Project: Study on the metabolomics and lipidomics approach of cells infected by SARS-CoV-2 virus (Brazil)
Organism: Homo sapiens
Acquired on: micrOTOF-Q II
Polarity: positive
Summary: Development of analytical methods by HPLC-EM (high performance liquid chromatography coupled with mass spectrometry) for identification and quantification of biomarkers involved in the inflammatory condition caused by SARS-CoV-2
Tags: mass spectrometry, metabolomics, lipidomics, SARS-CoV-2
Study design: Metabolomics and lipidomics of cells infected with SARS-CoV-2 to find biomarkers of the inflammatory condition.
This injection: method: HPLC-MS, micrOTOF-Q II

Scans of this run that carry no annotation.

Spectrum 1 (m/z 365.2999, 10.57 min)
MZ	int
302.014	999
346.002	935
303.030	531
324.004	521
347.005	462
259.014	250
278.990	244
108.072	218
112.098	207
114.929	207

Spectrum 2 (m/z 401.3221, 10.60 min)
MZ	int
295.230	999
277.214	690
365.299	556
366.313	317
95.076	237
105.074	157
91.044	150
278.220	150
129.017	107
354.982	103

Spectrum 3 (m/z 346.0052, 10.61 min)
MZ	int
302.019	999
112.098	761
97.075	368
131.969	130
106.083	125
303.122	120
132.980	98
227.949	95
303.010	95
130.959	90

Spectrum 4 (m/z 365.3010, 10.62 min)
MZ	int
302.020	999
346.008	256
303.028	207
97.079	160
112.102	156
258.027	138
322.010	91
119.051	82
168.024	69
363.221	69

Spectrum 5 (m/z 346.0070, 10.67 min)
MZ	int
97.073	999
302.019	954
112.096	950
258.032	578
113.111	502
99.090	417
303.024	300
98.078	220
284.099	206
111.099	193

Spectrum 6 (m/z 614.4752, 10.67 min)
MZ	int
415.251	999
416.261	119
371.227	94
597.452	80
477.354	68
439.352	56
437.316	53
104.101	35
327.186	35
560.332	35

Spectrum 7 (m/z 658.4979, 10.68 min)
MZ	int
459.277	999
658.502	519
517.388	386
460.291	211
641.463	159
518.401	111
640.410	97
327.216	86
461.290	80
374.027	72

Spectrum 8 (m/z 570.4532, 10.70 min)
MZ	int
371.225	999
383.314	159
372.231	128
384.321	117
327.182	64
568.313	60
371.361	46
368.349	43
177.119	34
315.298	33

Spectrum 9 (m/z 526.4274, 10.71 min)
MZ	int
327.201	999
524.364	384
509.415	176
125.001	141
387.243	122
328.221	108
491.368	75
526.422	75
389.263	68
283.169	65

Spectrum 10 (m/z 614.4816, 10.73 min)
MZ	int
415.251	999
614.479	338
416.253	161
597.463	85
437.318	79
477.368	75
133.086	66
560.373	65
438.356	61
524.384	54

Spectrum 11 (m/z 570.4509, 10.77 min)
MZ	int
371.224	999
383.313	467
372.225	105
553.419	100
384.321	82
568.426	79
570.446	79
327.220	72
133.092	60
368.401	58

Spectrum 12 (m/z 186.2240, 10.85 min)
MZ	int
186.224	999
130.152	876
113.076	350
133.953	272
129.085	237
130.884	166
132.826	79
